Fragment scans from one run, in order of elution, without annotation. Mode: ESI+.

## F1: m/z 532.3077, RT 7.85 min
115.0205 <31.3%>
136.1242 <31.3%>
140.0720 <33.1%>
142.8581 <28.8%>
143.0168 <100.0%>
155.0664 <30.5%>
161.0234 <33.9%>
162.0251 <33.9%>
191.1586 <36.5%>
193.1145 <28.8%>
202.0973 <33.9%>
205.1303 <36.5%>
209.0109 <34.7%>
219.1732 <76.3%>
220.1643 <30.5%>
244.8491 <33.1%>
266.0842 <31.3%>
284.3029 <36.5%>
289.8059 <29.7%>
336.8088 <38.1%>
369.2319 <29.7%>
385.1521 <38.1%>
391.0371 <33.9%>
434.1115 <33.1%>
446.9603 <28.8%>
464.2921 <27.1%>
465.2919 <43.2%>
473.3804 <30.5%>
484.9512 <31.3%>
486.4205 <28.0%>
495.5047 <29.7%>
529.3782 <29.7%>
529.4439 <27.1%>
530.1539 <32.2%>
530.3831 <58.5%>
530.4150 <28.0%>

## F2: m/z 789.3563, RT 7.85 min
172.0896 <36.4%>
177.0806 <37.2%>
187.0751 <47.9%>
205.0844 <35.5%>
215.0696 <43.8%>
216.9189 <38.0%>
227.1347 <37.2%>
231.2141 <38.0%>
233.0785 <36.4%>
234.0828 <44.6%>
246.7962 <43.0%>
251.0822 <43.8%>
252.0926 <34.7%>
261.0779 <100.0%>
278.9757 <34.7%>
279.0829 <72.7%>
279.1174 <49.6%>
297.1018 <76.8%>
313.1830 <38.8%>
326.2998 <36.4%>
355.0639 <37.2%>
397.2007 <42.1%>
417.2887 <47.1%>
436.2704 <38.0%>
448.2572 <35.5%>
448.7545 <35.5%>
451.2708 <37.2%>
520.3792 <47.1%>
537.3895 <54.5%>
538.3951 <56.2%>
556.8353 <43.0%>
570.8423 <41.3%>
729.5174 <90.1%>
785.5669 <36.4%>
787.5768 <60.3%>
787.6127 <53.7%>

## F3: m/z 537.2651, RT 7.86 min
134.0977 <21.8%>
143.0246 <20.4%>
179.2243 <14.6%>
222.0969 <16.4%>
246.0776 <18.9%>
247.9481 <17.9%>
260.1410 <15.0%>
262.8347 <16.1%>
277.7968 <15.7%>
288.1109 <15.7%>
298.9123 <14.6%>
298.9364 <20.0%>
330.0928 <15.4%>
341.2097 <15.7%>
366.2397 <15.7%>
367.3832 <16.8%>
369.2058 <100.0%>
370.2112 <19.3%>
381.7575 <15.4%>
385.4333 <14.6%>
407.8456 <16.4%>
433.0380 <16.4%>
437.4225 <16.8%>
450.1891 <16.4%>
463.5376 <20.4%>
465.7512 <16.4%>
468.3534 <15.7%>
476.1079 <15.4%>
481.1674 <16.1%>
499.2908 <15.7%>
503.3012 <15.0%>
515.9167 <18.2%>
517.4503 <20.4%>
523.5437 <17.9%>
534.8152 <15.0%>
535.3170 <15.7%>

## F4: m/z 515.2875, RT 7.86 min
95.0791 <3.4%>
104.9999 <4.4%>
107.1164 <3.9%>
115.0222 <20.6%>
118.0238 <3.8%>
125.1487 <5.1%>
133.0327 <13.2%>
142.9556 <5.2%>
143.0159 <100.0%>
144.0186 <6.4%>
145.0119 <7.2%>
161.0269 <4.0%>
163.0171 <4.1%>
164.1294 <4.4%>
167.1442 <3.9%>
172.1122 <5.8%>
173.1171 <3.4%>
182.0865 <4.1%>
236.9078 <4.2%>
329.2075 <3.4%>
344.1829 <3.5%>
359.9596 <3.1%>
371.2423 <3.1%>
374.3010 <4.3%>
387.2797 <3.5%>
415.2705 <3.7%>
417.0773 <3.6%>
449.2352 <3.1%>
471.0924 <3.8%>
473.1075 <3.6%>
513.3628 <4.9%>

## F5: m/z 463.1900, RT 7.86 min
97.0257 <70.2%>
113.0567 <34.0%>
141.0532 <74.5%>
191.9629 <57.4%>
202.7797 <76.6%>
206.9529 <100.0%>
219.0612 <29.8%>
226.0442 <89.3%>
229.0463 <65.9%>
259.1244 <59.6%>
286.0506 <70.2%>
331.2074 <80.8%>
351.1818 <80.8%>
352.1708 <55.3%>
353.1987 <70.2%>
377.1982 <87.2%>
401.2726 <91.5%>
405.2813 <70.2%>
461.2480 <51.0%>

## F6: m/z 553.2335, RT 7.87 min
121.0615 <41.1%>
167.0413 <30.8%>
198.8595 <26.2%>
200.8600 <32.7%>
207.0646 <43.0%>
210.0739 <34.6%>
221.1310 <36.5%>
227.8912 <34.6%>
238.0799 <49.5%>
239.0508 <25.2%>
271.8974 <28.0%>
282.2729 <36.5%>
285.1256 <28.0%>
298.3495 <37.4%>
299.3563 <25.2%>
308.1456 <31.8%>
313.1758 <63.6%>
314.1840 <31.8%>
372.2131 <29.9%>
377.1750 <18.7%>
383.4704 <38.3%>
439.2253 <48.6%>
472.3763 <29.9%>
490.3348 <23.4%>
491.3445 <28.0%>
550.3310 <31.8%>
550.4478 <43.0%>
550.5364 <22.4%>
550.6290 <100.0%>
551.2979 <26.2%>
551.3470 <55.1%>
551.4147 <37.4%>
551.6196 <41.1%>

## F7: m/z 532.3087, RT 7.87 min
115.0184 <46.1%>
142.9866 <52.8%>
143.0150 <88.8%>
144.0260 <40.4%>
145.0155 <58.4%>
161.0262 <50.5%>
165.0409 <33.7%>
167.0644 <56.2%>
174.0139 <35.9%>
179.0192 <49.4%>
184.8821 <28.1%>
195.0164 <43.8%>
211.0269 <46.1%>
318.8080 <44.9%>
329.2183 <51.7%>
332.1534 <44.9%>
347.2655 <35.9%>
347.2914 <27.0%>
386.2660 <25.8%>
388.3536 <48.3%>
431.3913 <35.9%>
462.2444 <33.7%>
487.2987 <56.2%>
489.3481 <32.6%>
491.2299 <39.3%>
500.2785 <38.2%>
500.3676 <40.4%>
501.3920 <31.5%>
524.8743 <28.1%>
529.4053 <100.0%>
529.5216 <43.8%>
529.7964 <40.4%>
530.2638 <35.9%>
530.3517 <27.0%>
530.3995 <28.1%>
530.5610 <35.9%>

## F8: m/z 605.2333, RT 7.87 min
171.1458 <11.8%>
179.0032 <18.6%>
182.0087 <13.1%>
198.0084 <9.8%>
198.9886 <12.8%>
215.1756 <10.1%>
233.0000 <15.1%>
243.1020 <9.8%>
261.1209 <10.8%>
262.1188 <11.1%>
281.2907 <11.6%>
285.0416 <10.6%>
286.0741 <9.6%>
321.2575 <9.3%>
330.2447 <10.3%>
370.2191 <13.6%>
391.2023 <9.3%>
420.7760 <10.8%>
438.2846 <9.6%>
474.3248 <10.3%>
479.1003 <9.3%>
492.3023 <13.4%>
494.2870 <10.3%>
503.3473 <11.1%>
536.4596 <10.1%>
537.0153 <14.6%>
537.3894 <100.0%>
538.3005 <12.3%>
538.3925 <41.8%>
539.3900 <36.3%>
545.3467 <11.6%>
561.3528 <9.8%>
580.1475 <13.1%>
602.9409 <10.8%>
603.4421 <13.4%>
603.5267 <10.6%>

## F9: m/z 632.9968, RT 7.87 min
158.9617 <21.7%>
165.0947 <18.9%>
184.8794 <22.3%>
192.1422 <23.4%>
199.0953 <26.3%>
207.0961 <19.4%>
209.0802 <27.4%>
210.0422 <22.3%>
214.1259 <25.7%>
222.1354 <20.6%>
226.9503 <19.4%>
227.0417 <25.1%>
237.1713 <24.6%>
239.1247 <25.1%>
246.1306 <26.3%>
248.1160 <28.6%>
252.1273 <20.0%>
266.1384 <54.8%>
267.1207 <29.2%>
268.1529 <34.3%>
284.0446 <23.4%>
284.1552 <27.4%>
293.1720 <100.0%>
293.8790 <20.6%>
294.1674 <32.0%>
343.1536 <24.0%>
362.0166 <22.3%>
374.7478 <20.0%>
432.3053 <19.4%>
439.6857 <21.7%>
460.2573 <19.4%>
511.5771 <20.0%>
537.4050 <21.1%>
545.4053 <29.2%>
563.3870 <21.7%>
631.4376 <62.3%>

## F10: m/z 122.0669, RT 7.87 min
105.0543 <21.9%>
106.0193 <12.4%>
106.0655 <73.7%>
107.0712 <100.0%>

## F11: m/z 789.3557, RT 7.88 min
147.0778 <34.6%>
169.0485 <30.8%>
170.7918 <41.4%>
189.1015 <32.3%>
205.0814 <69.2%>
218.0873 <30.8%>
226.9458 <33.9%>
233.0847 <30.1%>
234.0827 <34.6%>
237.1192 <38.4%>
245.1076 <33.1%>
245.1574 <36.1%>
251.0831 <31.6%>
261.0747 <54.9%>
269.0988 <31.6%>
279.0833 <56.4%>
280.0831 <75.2%>
297.0958 <100.0%>
300.0592 <38.4%>
300.1109 <33.9%>
305.1791 <31.6%>
337.0930 <36.9%>
397.2760 <33.1%>
417.2927 <33.1%>
418.3080 <36.9%>
431.1763 <34.6%>
435.1611 <30.8%>
460.2740 <33.1%>
537.3980 <42.1%>
538.4200 <32.3%>
707.5487 <35.3%>
729.5318 <33.1%>
730.7808 <37.6%>
742.4426 <32.3%>
769.7715 <32.3%>
787.6107 <34.6%>

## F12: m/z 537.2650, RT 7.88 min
144.0212 <19.7%>
144.9590 <18.3%>
184.8848 <18.3%>
226.9546 <22.0%>
231.0929 <20.6%>
233.0393 <19.7%>
234.2379 <17.9%>
236.7882 <17.9%>
284.2892 <18.3%>
287.1454 <22.5%>
298.3514 <18.3%>
306.9796 <20.6%>
337.8430 <19.3%>
356.2383 <22.0%>
365.0292 <24.8%>
369.2073 <100.0%>
377.9405 <19.3%>
380.6964 <19.7%>
393.2556 <23.4%>
412.7352 <21.1%>
413.1275 <25.2%>
416.2320 <20.6%>
437.1933 <26.6%>
449.0746 <25.2%>
462.0644 <18.8%>
481.1321 <20.2%>
490.9560 <19.3%>
493.7956 <18.3%>
511.7433 <19.3%>
513.2805 <28.9%>
516.0972 <22.5%>
520.4678 <18.3%>
528.3220 <19.7%>
531.4786 <28.0%>
534.0051 <18.3%>
537.2611 <22.5%>

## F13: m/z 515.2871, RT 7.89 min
96.8728 <3.2%>
101.0300 <2.5%>
104.9985 <14.5%>
115.0228 <32.2%>
116.0270 <3.7%>
116.0580 <3.2%>
117.0162 <3.4%>
125.9023 <3.1%>
133.0309 <8.6%>
133.8235 <3.6%>
134.0326 <3.2%>
143.0157 <100.0%>
144.0195 <4.0%>
145.0123 <5.5%>
161.0199 <2.8%>
162.0349 <3.0%>
163.9407 <4.2%>
172.1119 <3.8%>
172.8605 <3.4%>
179.0270 <3.1%>
201.0799 <2.4%>
256.8290 <2.7%>
274.1861 <4.0%>
301.2150 <4.3%>
329.2216 <3.5%>
337.1081 <2.4%>
513.3557 <2.8%>
513.4252 <3.6%>

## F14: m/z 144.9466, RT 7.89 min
103.9502 <49.1%>
121.9663 <100.0%>
131.9646 <39.8%>

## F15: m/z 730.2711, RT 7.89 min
153.0899 <17.1%>
179.0670 <17.5%>
209.1143 <20.6%>
212.1082 <18.3%>
216.0961 <29.4%>
255.1469 <20.2%>
256.1692 <19.4%>
260.1603 <32.1%>
273.1589 <36.9%>
282.1498 <17.5%>
285.1590 <17.9%>
300.1602 <40.5%>
306.1752 <18.6%>
310.1520 <20.2%>
318.1756 <19.0%>
346.1588 <40.9%>
365.1889 <18.3%>
402.2266 <27.4%>
442.2183 <34.5%>
475.2134 <20.6%>
489.3522 <17.5%>
500.3271 <17.9%>
501.3132 <18.3%>
538.3810 <20.6%>
558.2958 <30.6%>
560.3190 <21.8%>
664.9245 <21.0%>
670.4201 <32.9%>
671.4269 <30.1%>
672.4411 <34.9%>
685.4311 <19.8%>
695.0362 <17.9%>
697.0052 <18.3%>
727.5050 <38.1%>
728.0169 <51.2%>
728.4955 <100.0%>

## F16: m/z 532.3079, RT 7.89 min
104.9991 <18.2%>
115.0240 <52.0%>
123.1153 <20.9%>
129.8429 <16.0%>
142.9817 <14.7%>
143.0165 <100.0%>
161.0258 <35.1%>
191.1474 <18.2%>
206.9585 <20.0%>
226.9456 <15.1%>
231.0596 <15.6%>
232.0105 <11.1%>
269.1704 <23.6%>
318.7900 <16.0%>
329.2144 <14.2%>
330.2046 <16.0%>
331.2470 <12.4%>
334.1875 <24.4%>
366.1137 <16.0%>
369.2010 <16.4%>
429.2771 <24.4%>
473.4016 <22.7%>
490.8811 <11.6%>
500.6076 <15.1%>
528.2717 <10.7%>
528.8162 <7.6%>
529.3708 <14.7%>
529.4062 <29.3%>
530.3685 <11.6%>
530.4055 <24.9%>

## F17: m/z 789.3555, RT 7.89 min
108.0473 <37.7%>
118.0843 <43.4%>
126.8935 <42.5%>
145.0644 <48.1%>
161.0662 <51.9%>
189.1057 <46.2%>
205.0845 <64.1%>
206.0854 <78.3%>
207.1042 <56.6%>
211.0296 <42.5%>
224.9860 <42.5%>
226.9549 <50.9%>
233.0848 <38.7%>
235.0901 <38.7%>
251.0905 <100.0%>
261.0785 <66.0%>
273.0997 <51.9%>
279.0835 <77.4%>
281.0970 <50.0%>
297.0961 <92.5%>
299.0635 <41.5%>
352.9590 <46.2%>
353.1198 <45.3%>
399.3570 <39.6%>
506.2945 <49.1%>
618.3892 <40.6%>
619.4174 <42.5%>
622.4525 <49.1%>
678.4615 <39.6%>
720.5029 <42.5%>
724.4776 <39.6%>
729.5154 <62.3%>
732.6591 <47.2%>
786.4254 <38.7%>
787.5068 <38.7%>
787.5385 <41.5%>

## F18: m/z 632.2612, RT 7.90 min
138.8685 <77.8%>
144.0809 <55.6%>
155.0737 <63.3%>
161.0208 <44.4%>
165.9318 <45.6%>
176.1045 <46.7%>
207.0644 <58.9%>
207.1303 <50.0%>
223.1539 <44.4%>
248.1258 <65.6%>
250.1275 <42.2%>
250.2283 <57.8%>
251.1295 <50.0%>
266.1780 <50.0%>
267.0034 <48.9%>
267.1465 <61.1%>
277.1501 <53.3%>
284.0376 <40.0%>
293.1706 <100.0%>
294.1698 <46.7%>
305.1482 <48.9%>
321.1967 <52.2%>
379.2028 <48.9%>
395.4372 <41.1%>
407.2426 <47.8%>
493.2695 <38.9%>
499.4105 <51.1%>
545.4073 <75.5%>
563.3724 <38.9%>
564.3884 <40.0%>
575.3394 <47.8%>
586.4052 <50.0%>
595.3065 <44.4%>
598.3940 <42.2%>
608.7155 <55.6%>
629.7081 <64.5%>

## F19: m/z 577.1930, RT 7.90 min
148.0811 <11.2%>
158.0570 <9.5%>
170.9385 <18.2%>
172.9259 <13.5%>
186.9413 <10.9%>
224.9442 <8.4%>
238.9061 <13.5%>
240.9601 <100.0%>
241.2466 <8.9%>
241.9624 <11.5%>
242.9633 <24.2%>
259.9193 <8.4%>
314.3314 <10.7%>
324.3324 <10.7%>
340.1442 <8.9%>
352.1556 <8.9%>
371.1610 <10.7%>
372.1552 <13.0%>
386.2031 <9.2%>
410.1596 <10.1%>
411.1434 <13.8%>
420.0004 <13.3%>
439.2306 <16.1%>
453.1156 <8.6%>
454.3535 <8.1%>
465.2657 <13.8%>
531.3271 <7.8%>
540.8566 <11.5%>
555.9850 <13.3%>
557.3326 <9.5%>
573.4315 <9.8%>
574.2038 <10.1%>
574.3611 <8.1%>
574.4804 <8.9%>
575.4044 <22.5%>

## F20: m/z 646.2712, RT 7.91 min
98.8515 <22.7%>
121.0131 <38.3%>
130.1674 <22.3%>
133.1177 <20.9%>
137.0055 <53.9%>
205.0844 <25.5%>
207.1376 <37.6%>
215.0063 <19.9%>
217.1038 <25.9%>
234.1528 <29.8%>
246.1444 <24.5%>
256.1361 <40.4%>
262.1461 <37.2%>
263.1407 <20.2%>
280.1516 <33.0%>
292.1600 <20.2%>
300.0764 <20.6%>
320.1481 <64.6%>
363.1544 <23.4%>
422.1748 <23.0%>
472.2678 <39.3%>
474.2774 <37.6%>
475.2886 <34.8%>
532.2926 <21.3%>
533.2982 <45.7%>
535.3147 <20.2%>
537.2692 <20.6%>
537.3862 <22.3%>
584.3957 <45.0%>
586.4063 <34.8%>
587.3984 <25.9%>
588.4141 <22.0%>
642.9234 <48.6%>
643.4174 <26.2%>
643.9105 <24.5%>
644.4102 <100.0%>

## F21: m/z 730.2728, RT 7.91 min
106.9476 <30.2%>
177.0885 <25.0%>
188.8541 <29.1%>
207.0187 <29.1%>
212.0257 <32.0%>
221.1457 <25.6%>
227.1436 <26.2%>
232.1289 <29.6%>
238.9308 <32.0%>
246.9681 <37.2%>
282.1478 <33.7%>
292.8869 <25.6%>
300.1597 <47.7%>
301.1461 <25.0%>
302.1277 <26.2%>
303.1387 <27.3%>
305.0927 <25.0%>
319.1732 <30.8%>
343.2051 <33.1%>
361.2104 <30.8%>
364.1871 <28.5%>
371.1604 <25.6%>
441.2812 <25.0%>
560.3050 <42.5%>
610.4257 <30.2%>
611.4046 <25.6%>
614.3511 <36.6%>
667.4495 <31.4%>
670.4236 <57.0%>
671.4414 <34.3%>
672.4351 <34.3%>
698.9667 <27.3%>
727.5051 <66.9%>
727.9972 <48.2%>
728.4910 <100.0%>
728.5798 <30.2%>

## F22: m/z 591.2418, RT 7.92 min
143.0151 <53.9%>
158.9616 <41.6%>
173.0804 <69.3%>
184.8902 <56.9%>
256.2299 <46.1%>
278.7101 <66.1%>
304.1479 <41.6%>
310.3050 <75.4%>
311.3048 <52.3%>
312.2888 <50.8%>
341.1949 <66.1%>
347.1022 <52.3%>
365.2462 <70.7%>
367.1390 <58.5%>
371.1578 <67.7%>
390.2541 <46.1%>
405.1851 <58.5%>
447.1242 <49.2%>
472.4064 <47.7%>
479.2584 <61.6%>
480.2728 <53.9%>
510.2994 <43.1%>
515.4149 <49.2%>
531.3824 <52.3%>
532.3877 <41.6%>
537.4108 <52.3%>
540.6023 <44.6%>
545.3669 <63.1%>
559.3221 <61.6%>
563.3508 <58.5%>
567.9878 <83.1%>
571.4698 <83.1%>
583.4067 <50.8%>
588.3541 <72.3%>
589.4173 <100.0%>
589.5712 <81.6%>

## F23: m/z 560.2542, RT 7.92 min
107.0834 <12.5%>
109.0634 <12.2%>
133.0655 <17.7%>
133.1751 <12.0%>
135.1206 <12.8%>
151.0736 <57.6%>
152.0830 <14.0%>
161.0537 <11.4%>
177.0938 <12.0%>
179.0697 <100.0%>
181.1228 <21.4%>
193.1117 <14.5%>
195.1859 <12.0%>
197.0795 <63.8%>
198.0856 <12.8%>
209.1546 <12.0%>
222.0493 <14.2%>
236.1290 <34.8%>
239.0912 <11.4%>
257.0943 <11.4%>
277.1205 <12.2%>
282.2906 <13.1%>
316.1908 <12.5%>
336.1355 <37.0%>
358.9407 <14.2%>
361.1461 <14.8%>
391.2083 <21.4%>
393.2202 <12.8%>
447.2336 <12.2%>
448.2656 <32.2%>
449.2687 <12.2%>
452.2647 <12.0%>
502.3237 <21.4%>
503.3292 <27.1%>
513.9385 <16.8%>
534.3871 <14.5%>

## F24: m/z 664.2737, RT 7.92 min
121.0089 <55.5%>
151.0701 <54.2%>
153.0014 <47.2%>
165.1662 <54.2%>
182.0865 <62.5%>
184.8956 <73.6%>
215.0938 <62.5%>
254.1030 <61.1%>
256.1248 <62.5%>
265.0203 <54.2%>
279.1086 <62.5%>
283.2635 <95.8%>
311.2985 <100.0%>
327.0767 <58.3%>
336.2063 <48.6%>
337.0973 <45.8%>
357.1594 <44.4%>
361.1272 <47.2%>
396.1778 <51.4%>
439.2224 <51.4%>
476.3032 <50.0%>
484.9553 <91.6%>
515.5685 <52.8%>
537.4120 <52.8%>
550.2935 <52.8%>
551.8680 <65.3%>
580.3822 <48.6%>
603.4046 <55.5%>
606.6159 <63.9%>
627.3383 <48.6%>
627.8269 <58.3%>
639.5854 <79.1%>
661.4672 <54.2%>
662.4619 <57.0%>
662.4984 <80.6%>
662.6052 <52.8%>

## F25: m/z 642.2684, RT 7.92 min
121.0186 <35.5%>
137.0079 <49.1%>
152.1091 <39.4%>
165.9729 <36.8%>
193.0840 <37.4%>
201.1279 <35.5%>
207.1379 <35.5%>
216.0988 <34.8%>
228.1351 <60.0%>
234.1446 <100.0%>
247.1413 <68.4%>
256.1274 <72.2%>
262.1451 <49.1%>
274.1398 <50.9%>
280.1585 <49.1%>
283.2583 <47.1%>
302.1389 <52.3%>
320.1497 <65.8%>
321.1496 <49.1%>
331.0914 <36.1%>
365.1870 <47.7%>
375.2178 <35.5%>
376.2149 <38.1%>
445.2563 <43.2%>
446.2745 <41.3%>
472.2670 <40.0%>
476.2264 <36.8%>
477.3111 <61.3%>
528.3313 <63.2%>
537.4002 <65.8%>
538.3894 <36.8%>
584.3931 <92.9%>
585.3889 <43.9%>
586.3988 <67.1%>
604.4512 <45.2%>
639.4224 <43.2%>

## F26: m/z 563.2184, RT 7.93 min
105.0698 <17.5%>
133.0648 <19.9%>
135.0829 <10.8%>
139.0329 <11.0%>
151.0751 <38.1%>
152.0429 <10.4%>
153.0876 <9.9%>
178.9979 <11.6%>
179.0701 <100.0%>
180.0746 <15.0%>
181.1179 <19.4%>
197.0143 <9.5%>
197.0807 <90.3%>
198.0828 <11.4%>
223.0649 <9.7%>
236.1270 <9.9%>
276.1138 <18.2%>
277.2101 <9.5%>
279.0810 <12.5%>
339.1004 <15.6%>
347.6774 <11.6%>
391.2086 <37.0%>
392.2172 <17.8%>
443.3105 <17.8%>
448.2667 <31.5%>
449.2727 <14.2%>
449.3197 <10.4%>
450.2801 <11.8%>
451.2267 <48.6%>
452.2247 <11.8%>
491.9934 <12.3%>
501.3805 <12.5%>
503.3262 <42.9%>
560.0139 <15.9%>
560.3898 <59.4%>
561.3895 <41.7%>

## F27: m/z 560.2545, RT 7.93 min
115.0376 <16.0%>
133.0621 <18.0%>
137.1222 <19.0%>
151.0746 <100.0%>
158.1322 <18.4%>
161.8909 <15.6%>
164.9899 <17.0%>
177.0973 <15.6%>
179.0695 <83.3%>
181.1221 <37.1%>
197.0822 <97.9%>
198.0847 <36.1%>
236.1223 <56.8%>
239.0886 <19.7%>
242.1800 <19.0%>
279.0825 <17.0%>
306.1645 <17.7%>
318.1374 <17.0%>
336.1370 <33.0%>
339.1065 <17.0%>
357.1483 <16.0%>
389.2485 <15.6%>
391.2074 <63.3%>
392.2147 <22.1%>
394.1919 <15.6%>
410.8012 <15.6%>
446.2491 <37.4%>
448.2650 <81.0%>
449.2694 <40.5%>
451.2323 <53.8%>
503.1763 <19.7%>
503.3292 <60.2%>
504.3301 <16.3%>
538.8502 <17.3%>
557.4206 <20.1%>
558.3743 <49.7%>

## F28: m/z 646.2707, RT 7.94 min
133.1017 <18.4%>
137.0097 <18.6%>
138.0116 <18.8%>
153.0066 <22.0%>
159.0733 <13.5%>
173.0556 <12.8%>
207.1372 <16.8%>
216.0993 <16.6%>
228.1356 <22.4%>
234.1505 <33.2%>
246.1499 <31.6%>
256.1295 <35.0%>
262.1380 <18.2%>
274.1445 <17.3%>
280.1571 <13.7%>
300.1662 <13.9%>
317.1826 <13.9%>
320.1473 <15.9%>
362.1543 <18.2%>
392.3156 <24.0%>
416.1943 <16.6%>
417.2081 <13.2%>
472.2605 <25.8%>
473.2679 <14.6%>
474.2837 <39.9%>
528.3143 <13.0%>
534.3011 <25.8%>
535.3276 <19.1%>
537.3866 <22.6%>
538.4016 <14.6%>
584.3890 <40.8%>
585.3890 <20.8%>
586.4031 <15.0%>
589.3445 <17.9%>
642.9224 <39.9%>
644.4059 <100.0%>

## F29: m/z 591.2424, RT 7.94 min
133.0902 <57.9%>
147.0658 <63.2%>
184.8998 <47.4%>
208.0940 <54.0%>
257.1483 <50.0%>
270.2526 <60.5%>
281.0872 <39.5%>
284.1348 <59.2%>
307.3008 <60.5%>
309.2157 <54.0%>
309.3312 <61.8%>
310.3085 <56.6%>
349.1336 <43.4%>
356.7798 <47.4%>
362.7441 <57.9%>
365.1513 <42.1%>
367.1342 <60.5%>
373.2122 <48.7%>
385.1560 <57.9%>
398.2168 <48.7%>
414.0994 <44.7%>
462.2317 <47.4%>
463.4391 <59.2%>
479.2592 <69.7%>
480.2599 <42.1%>
487.3208 <42.1%>
502.4176 <48.7%>
525.2894 <64.5%>
535.5060 <47.4%>
536.3169 <57.9%>
554.3630 <56.6%>
587.5357 <65.8%>
588.3786 <51.3%>
588.4136 <40.8%>
589.3776 <100.0%>
589.4166 <57.9%>

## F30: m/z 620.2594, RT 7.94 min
123.0404 <9.8%>
123.9095 <10.1%>
139.9354 <11.0%>
168.9332 <10.3%>
171.0521 <12.7%>
186.9479 <33.8%>
186.9718 <11.5%>
214.7584 <10.1%>
218.9612 <10.1%>
222.8450 <10.1%>
222.9906 <10.3%>
232.9912 <10.6%>
240.9595 <100.0%>
241.9700 <10.8%>
242.9564 <30.9%>
243.9632 <12.2%>
280.1604 <10.1%>
286.1752 <11.3%>
317.2748 <10.8%>
337.3524 <10.3%>
353.1988 <12.5%>
409.1427 <20.6%>
411.1481 <14.4%>
464.8927 <10.8%>
508.2516 <12.0%>
514.2637 <10.3%>
514.4397 <13.7%>
516.9390 <11.3%>
537.3853 <16.3%>
538.3828 <14.4%>
539.3877 <10.1%>
577.3353 <38.2%>
578.3352 <18.2%>
579.3264 <18.5%>
580.3184 <10.6%>
616.5979 <11.3%>

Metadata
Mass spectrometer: maXis
Preparation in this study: Compounds diluted from 10 mM DMSO stock into methanol to 10 µM; Kinetex C18 column, 7 min water-acetonitrile gradient with 0.1% formic acid, Bruker maXis qTOF, positive ESI, data-dependent MS/MS.
Run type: standard
Method: Bruker maXis qTOF, C18, positive ESI, data-dependent MS/MS
Extract: methanol
Material: BREVICARINE
Title: Pretwick Phytochemical Library (NIH)
